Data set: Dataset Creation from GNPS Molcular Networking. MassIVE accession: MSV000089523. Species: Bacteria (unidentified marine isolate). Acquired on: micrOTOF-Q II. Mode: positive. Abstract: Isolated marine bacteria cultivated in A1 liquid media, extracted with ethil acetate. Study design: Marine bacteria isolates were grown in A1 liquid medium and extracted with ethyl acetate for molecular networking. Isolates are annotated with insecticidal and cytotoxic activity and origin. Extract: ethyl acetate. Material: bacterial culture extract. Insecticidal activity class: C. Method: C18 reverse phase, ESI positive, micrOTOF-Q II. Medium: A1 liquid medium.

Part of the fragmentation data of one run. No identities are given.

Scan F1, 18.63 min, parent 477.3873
strong (>30%): 105.069 107.048 107.098 112.087 123.111 127.138 153.090 160.077 165.114 262.122 290.210 292.044 295.225 296.001 301.246 306.267 311.138 330.078 339.274 344.282 348.092 357.319 369.168 370.311 373.301 388.139 407.165 411.228 419.260 425.320 437.129 444.263 458.273 459.314 463.142 475.341

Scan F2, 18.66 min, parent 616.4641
strong (>30%): 291.223 599.447 600.445 616.462
medium (5-30%): 106.080 107.078 117.086 118.105 130.053 131.081 133.098 149.098 175.130 248.045 268.040 295.296 309.222 311.121 331.102 337.253 347.233 349.249 373.287 407.288 413.288 415.236 416.261 420.124 425.318 447.166 466.333 507.247 546.458 563.388 579.215 613.383

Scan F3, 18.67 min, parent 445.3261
strong (>30%): 95.080 103.052 107.083 117.066 119.099 127.114 130.040 167.101 252.064 268.089 277.199 287.099 290.236 302.065 305.224 326.229 327.268 331.270 336.092 341.183 354.284 365.042 371.285 373.125 376.255 380.428 386.102 390.297 398.302 409.297 410.251 417.440 425.147 428.273 443.062 443.303

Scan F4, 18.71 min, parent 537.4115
strong (>30%): 537.410
medium (5-30%): 534.379 535.387
weak (<5%): 105.069 108.086 110.062 113.016 122.066 133.086 289.186 291.194 294.098 311.212 324.802 327.181 343.144 355.252 363.091 376.191 383.319 385.814 390.121 391.273 413.172 427.406 428.225 437.245 438.208 439.314 450.281 459.264 501.425 508.173 530.690 532.902 535.578

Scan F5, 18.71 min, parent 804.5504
strong (>30%): 413.260 414.267 415.274
medium (5-30%): 269.805 284.118 291.103 307.255 323.261 326.707 337.174 349.134 376.112 385.275 388.124 401.697 411.114 414.132 416.265 425.037 447.233 489.224 784.346 790.562
weak (<5%): 224.770 316.013 321.234 355.256 385.158 415.143 417.137 431.272 433.155 447.340 456.276 531.229 789.452

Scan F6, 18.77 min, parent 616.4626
strong (>30%): 117.086 291.217 599.433 600.426 616.461
medium (5-30%): 175.134 309.215 349.258 367.272 368.133 407.293 542.394 551.223 600.605 601.443
weak (<5%): 91.046 101.053 118.094 119.096 133.095 268.265 269.330 282.122 283.096 294.240 332.030 366.407 401.150 408.181 408.283 417.929 427.291 461.042 482.959 494.194 587.261

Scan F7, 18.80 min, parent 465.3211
strong (>30%): 463.304 465.318
weak (<5%): 298.060 301.216 327.104 362.301 373.198 385.787 393.271 397.304 415.317 417.133 428.290 449.263 449.346

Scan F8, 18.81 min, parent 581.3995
strong (>30%): 581.397
medium (5-30%): 319.151 579.343
weak (<5%): 119.072 121.094 134.066 265.156 267.092 271.161 299.123 301.099 312.006 314.154 323.068 341.970 342.280 353.078 359.052 359.168 367.284 378.062 393.159 407.146 425.378 442.220 452.937 489.286 490.219 511.221 525.235 528.308 547.269 556.499 562.185 564.381 567.359

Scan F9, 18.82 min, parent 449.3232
strong (>30%): 449.319
medium (5-30%): 288.110 289.966 415.309 447.183 447.319
weak (<5%): 93.061 107.070 108.084 109.062 113.056 119.084 130.062 138.081 145.115 262.136 267.165 268.271 269.037 281.227 283.176 285.293 294.222 295.187 299.229 308.125 312.041 322.281 330.307 361.272 378.229 395.238 397.283 406.108 413.172 416.454

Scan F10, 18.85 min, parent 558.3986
strong (>30%): 107.077 109.086 123.107 269.174 287.182
medium (5-30%): 97.066 99.080 106.061 117.066 119.083 127.101 133.106 139.106 149.125 151.111 237.183 251.165 270.175 289.172 294.189 303.168 365.320 397.227 437.339 467.364 469.348 487.370 489.367 503.381 506.325 507.384 519.402 523.378 526.240 541.412 556.345

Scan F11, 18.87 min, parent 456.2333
strong (>30%): 456.234
medium (5-30%): 276.082 290.098 314.127 410.193 423.309
weak (<5%): 262.065 263.080 264.075 270.087 275.086 277.084 278.097 279.095 289.087 291.097 292.106 315.132 322.128 342.124 343.132 356.150 380.236 382.178 384.150 387.310 388.171 394.154 405.296 411.194 412.188 424.203 425.217 426.205 441.316 454.313

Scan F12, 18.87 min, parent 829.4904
strong (>30%): 829.500
medium (5-30%): 292.136 297.111 299.211 305.075 330.327 341.201 342.133 357.288 364.243 385.136 385.333 387.232 388.282 401.158 405.208 415.170 419.001 431.225 432.107 442.311 443.282 447.197 452.394 457.237 472.346 476.187 481.156 489.260 515.243 551.289 565.335 570.331 610.372 752.522 784.489

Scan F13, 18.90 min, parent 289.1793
strong (>30%): 106.075 116.900 129.033 129.860 143.084 144.097 260.162 287.179
medium (5-30%): 196.869 242.170 273.113

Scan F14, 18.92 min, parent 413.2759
strong (>30%): 95.091 102.095 105.065 107.085 109.120 255.977 266.123 299.235 313.245 348.172 352.089 355.110 369.245 395.327 411.097
medium (5-30%): 91.049 111.040 118.070 140.094 145.119 147.119 157.102 271.165 277.117 294.113 295.122 312.243 315.231 317.242 331.251 332.267 349.244 359.231 362.261 384.324 397.333

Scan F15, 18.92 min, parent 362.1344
strong (>30%): 128.064 132.038 146.059 316.120 344.128 360.335
medium (5-30%): 91.049 103.058 106.064 107.081 117.051 120.074 125.098 129.048 133.058 137.086 145.079 236.138 269.172 273.978 284.102 301.215 304.122 314.104 315.196 317.093 319.102 325.117 326.122 332.099 333.241 342.296 343.257 344.307 345.234 346.179

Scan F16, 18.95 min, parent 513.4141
strong (>30%): 95.080 105.068 107.084 109.100 123.116 355.296 373.306 423.359 441.366 442.370
medium (5-30%): 91.052 93.064 96.086 97.059 108.089 117.063 119.090 121.099 125.094 133.096 135.116 149.130 269.229 271.244 273.224 275.235 286.255 287.234 301.249 321.262 325.279 374.298 424.375 443.375 459.371 460.389

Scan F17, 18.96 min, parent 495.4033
strong (>30%): 107.084 109.089 130.039 283.169 441.360
medium (5-30%): 91.047 111.112 125.099 143.082 150.050 165.158 267.213 269.233 274.218 284.079 303.187 311.152 313.099 345.220 356.402 359.001 361.123 381.104 385.344 386.198 389.074 399.036 423.362 427.300 442.374 445.302 463.110 463.190 463.357 476.309 477.269

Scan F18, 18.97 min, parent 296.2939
strong (>30%): 105.049 261.184 270.086 296.290
medium (5-30%): 113.925 119.081 128.037 268.138 278.042 279.095 280.224 294.162

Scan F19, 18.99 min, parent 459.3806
strong (>30%): 405.302 423.308
medium (5-30%): 105.070 107.083 314.126 369.275 375.283 379.280 387.290 393.291 406.296 424.311 425.310 441.320 442.324 457.239
weak (<5%): 91.049 95.082 109.080 121.094 127.106 133.099 139.107 151.113 357.283 370.278 380.296 388.293 405.465 408.312 411.197 456.229

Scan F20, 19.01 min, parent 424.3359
strong (>30%): 280.143 308.138
medium (5-30%): 105.075 281.144 309.139 337.287 353.283 355.298 371.289 373.308
weak (<5%): 91.046 95.078 107.079 119.085 167.067 185.075 274.211 282.164 335.267 356.292 389.293

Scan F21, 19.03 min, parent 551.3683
strong (>30%): 549.375
weak (<5%): 548.348

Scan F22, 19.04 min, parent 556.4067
strong (>30%): 105.067 107.079 109.096 110.967 111.075 114.883 129.091 263.104 267.189 270.102 275.226 285.098 310.173 325.326 328.107 338.258 343.211 385.278 394.248 403.271 421.279 460.276 464.279 473.362 485.358 486.361 503.344 504.306 504.439 505.366 507.112 522.382 524.361 540.289 541.387 554.359

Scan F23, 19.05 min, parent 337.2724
strong (>30%): 95.081 100.073 107.090 109.099 120.037 123.070 129.083 135.104 183.136 249.015 254.044 264.188 267.134 274.224 275.191 277.121 282.161 283.212 289.069 290.157 291.235 292.238 295.075 319.244 320.240 335.151
medium (5-30%): 105.058 112.071 271.273 273.148 279.107 301.260 304.999 321.049 321.253 335.236

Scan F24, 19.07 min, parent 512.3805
strong (>30%): 105.065 109.098 119.085 127.103 441.363 509.379 510.378
medium (5-30%): 91.047 95.078 107.082 135.117 143.084 190.003 215.168 262.120 271.218 283.245 285.214 287.231 289.213 321.234 334.117 337.272 339.227 343.305 371.278 379.191 381.293 397.225 423.349 442.393 445.194 457.363 459.392 474.372 475.266

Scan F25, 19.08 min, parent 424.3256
strong (>30%): 280.141 355.290
medium (5-30%): 105.066 115.072 117.078 118.088 119.083 140.107 185.089 266.204 281.158 282.064 292.049 308.135 309.132 337.284 353.279 371.280 373.305 390.158 407.270 422.254
weak (<5%): 109.092 111.040 116.068 157.125 327.095 343.033 356.289 356.357 359.088 389.284 390.296 397.235 408.259 411.080

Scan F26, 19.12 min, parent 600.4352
strong (>30%): 105.068 269.165 447.350 511.368 529.397 530.374 547.397 550.336 583.420
medium (5-30%): 97.061 119.071 121.060 273.227 276.190 299.091 310.172 325.237 371.244 393.349 396.260 401.087 411.340 423.170 451.359 458.303 469.359 495.367 546.295 547.521 548.391 555.334 563.407 568.434 584.386 597.347 598.376

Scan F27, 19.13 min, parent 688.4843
strong (>30%): 688.488
medium (5-30%): 97.062 130.044 283.173 316.125 324.201 439.302 547.330 671.403 673.487
weak (<5%): 161.124 224.765 265.123 270.081 274.196 285.167 297.190 299.114 305.232 313.174 332.241 347.303 352.311 360.042 371.237 372.150 374.296 398.255 441.223 470.393 529.260 535.344 543.476 549.387 653.165 682.426

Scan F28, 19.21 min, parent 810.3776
strong (>30%): 327.134 345.154 363.160 431.185 449.196 517.230 518.240 810.380
medium (5-30%): 105.054 123.121 142.859 281.107 324.153 346.163 353.217 364.154 365.163 367.186 413.176 424.366 432.185 432.330 440.213 441.220 446.506 450.185 453.170 535.244 603.312 604.257 622.289 707.324 708.310 793.357 794.379 795.339

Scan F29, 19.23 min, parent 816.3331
strong (>30%): 281.091 368.143 816.340
medium (5-30%): 103.052 282.099 284.106 291.157 296.098 357.193 367.130 385.149 392.184 394.177 396.273 410.067 411.458 427.231 429.255 454.184 458.984 472.168 480.153 483.197 498.362 503.246 539.301 541.163 546.148 583.909 614.338 621.402 626.233 781.282 782.340 783.200 783.477

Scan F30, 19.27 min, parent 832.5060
strong (>30%): 103.046 106.066 109.095 257.137 315.180 323.244 383.254 413.189 429.118 459.228 522.166 698.710 787.940 803.352 816.502 817.516 832.497
medium (5-30%): 297.238 303.199 306.190 344.709 355.197 360.420 387.076 411.129 443.047 445.267 508.187 532.324 540.313 576.227 585.246 599.625 719.264 797.237 815.655

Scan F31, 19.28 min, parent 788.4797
strong (>30%): 105.065 788.482
medium (5-30%): 93.068 97.068 106.084 113.093 120.086 305.223 309.194 319.108 347.189 355.060 357.206 396.345 399.155 401.255 411.223 411.408 435.121 446.099 449.313 505.392 517.279 520.155 522.356 533.290 543.182 587.302 591.346 655.880 726.344 732.335 759.449 772.504 773.535 786.721

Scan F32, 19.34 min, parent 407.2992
strong (>30%): 97.059 115.048 117.078 147.124 157.101 195.089 278.125 280.126 284.165 286.043 299.168 302.211 303.092 315.096 318.013 337.227 338.096 342.175 346.174 347.189 361.040 361.161 371.250 373.291 380.123 388.238 391.309 404.300 405.139 405.292
medium (5-30%): 291.183 336.213 343.177 355.261 367.712 387.154

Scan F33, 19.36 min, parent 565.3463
strong (>30%): 565.349
medium (5-30%): 563.376
weak (<5%): 105.063 106.080 107.083 287.900 348.231 355.218 359.206 405.245 493.060 547.358 551.317 562.385 563.179 563.836

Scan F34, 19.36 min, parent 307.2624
strong (>30%): 91.048 95.082 105.067 110.077 119.044 121.065 145.097 149.134 179.083 182.026 265.041 271.260 276.029 289.200 290.317 291.225 305.219
medium (5-30%): 107.040 228.832 276.861 277.215 291.000 294.858 299.067

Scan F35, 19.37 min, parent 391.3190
strong (>30%): 91.051 105.088 107.063 115.059 119.086 133.098 149.064 262.232 337.265 343.170 355.273 357.321 389.249
medium (5-30%): 99.074 106.068 121.059 121.121 165.082 268.901 270.259 281.208 299.144 306.132 319.138 319.269 321.215 327.172 338.203 338.756 344.174 348.382 356.291 363.238 371.103 372.166 373.304

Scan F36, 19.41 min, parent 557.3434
strong (>30%): 105.070 491.375
medium (5-30%): 91.048 93.057 103.061 106.080 107.081 119.079 121.061 133.083 141.117 258.089 259.154 269.162 270.173 295.151 313.176 319.250 387.292 389.122 421.320 441.285 455.350 456.230 457.236 467.319 473.358 474.343 485.355 487.347 490.288 503.357 505.349 523.358 524.366 555.362

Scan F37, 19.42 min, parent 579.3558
strong (>30%): 105.066 579.359
medium (5-30%): 103.046 106.088 121.066 130.074 137.060 259.019 259.199 267.167 269.148 273.156 297.260 299.173 301.123 304.185 307.134 323.209 334.271 337.172 345.174 364.289 381.962 390.095 397.245 398.202 437.155 470.452 482.141 519.367 520.820 523.091 532.192 543.221 560.402 577.379

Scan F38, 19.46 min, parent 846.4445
strong (>30%): 119.084 415.210 416.211
medium (5-30%): 120.088 135.078 281.138 417.216 432.239 433.238 437.188
weak (<5%): 107.082 111.043 129.055 282.147 418.213

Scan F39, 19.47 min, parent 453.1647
strong (>30%): 355.256 453.169
medium (5-30%): 105.086 283.178 297.259 302.102 356.263 373.274 401.271 402.261 413.274 419.280 451.279
weak (<5%): 106.072 109.103 119.101 121.104 135.163 230.130 254.190 261.107 265.135 282.147 286.064 300.208 307.093 309.084 334.048 348.138 364.757 365.224 380.274 394.352 409.958 417.360 437.328

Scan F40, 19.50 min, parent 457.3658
strong (>30%): 105.066 107.085 281.091 356.256 405.310 423.303
medium (5-30%): 95.089 101.057 106.070 109.117 119.088 121.100 123.076 143.139 257.091 264.161 277.255 283.245 301.240 305.252 313.265 317.239 338.252 344.142 355.268 365.274 381.173 393.302 401.270 402.261 414.291 421.332 424.299 439.350 440.350 441.325
